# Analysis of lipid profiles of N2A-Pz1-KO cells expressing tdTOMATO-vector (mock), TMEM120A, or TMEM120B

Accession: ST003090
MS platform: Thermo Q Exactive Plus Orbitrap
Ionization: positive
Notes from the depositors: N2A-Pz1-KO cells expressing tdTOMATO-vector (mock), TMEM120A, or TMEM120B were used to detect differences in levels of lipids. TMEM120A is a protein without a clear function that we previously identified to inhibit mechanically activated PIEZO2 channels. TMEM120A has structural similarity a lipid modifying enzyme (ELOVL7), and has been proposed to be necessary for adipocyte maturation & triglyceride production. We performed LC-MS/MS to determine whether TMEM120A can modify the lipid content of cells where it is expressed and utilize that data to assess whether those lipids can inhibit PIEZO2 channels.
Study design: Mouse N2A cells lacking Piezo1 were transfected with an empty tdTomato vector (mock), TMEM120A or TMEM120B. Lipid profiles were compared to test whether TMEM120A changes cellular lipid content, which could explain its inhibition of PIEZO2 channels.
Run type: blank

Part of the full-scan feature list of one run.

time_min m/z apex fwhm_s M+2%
11.57 441.372 1.8e4 22 -
11.57 706.067 1.8e4 16 -
11.57 393.376 1.4e4 13 -
11.58 317.324 1.5e4 22 -
11.59 415.361 1.5e4 10 -
11.59 466.534 2.9e4 14 -
11.60 327.227 1.7e4 8 -
11.60 313.179 1.4e4 9 -
11.61 357.299 3.4e4 23 -
11.61 396.347 2.1e4 12 -
11.62 451.375 1.6e4 14 -
11.63 414.357 4.7e4 15 -
11.63 684.561 2.1e4 15 -
11.64 329.305 2.9e4 11 -
11.64 448.291 1.5e4 33 -
11.65 343.340 2.1e4 19 -
11.66 331.320 1.8e4 13 -
11.66 348.347 1.6e4 29 -
11.67 423.430 1.7e4 11 -
11.67 469.403 1.5e4 18 -
11.68 367.261 1.3e4 7 -
11.70 640.535 2.2e4 14 -
11.71 806.260 3.2e4 10 -
11.71 415.433 1.5e4 5 -
11.72 450.407 3.8e4 14 -
11.72 846.309 3.5e4 11 57
11.72 375.289 2.3e4 23 -
11.72 456.404 2.0e4 37 -
11.72 652.004 1.5e4 31 -
11.72 464.422 3.6e4 17 -
11.72 352.329 1.9e4 14 -
11.72 373.219 1.5e4 6 -
11.72 422.289 1.4e4 15 -
11.73 804.262 5.6e4 11 -
11.73 781.187 2.1e4 12 -
11.73 790.247 1.7e4 10 -
11.73 363.323 1.5e4 11 -
11.73 358.258 1.4e4 8 -
11.74 381.383 4.5e4 12 -
11.74 377.338 3.4e4 15 -
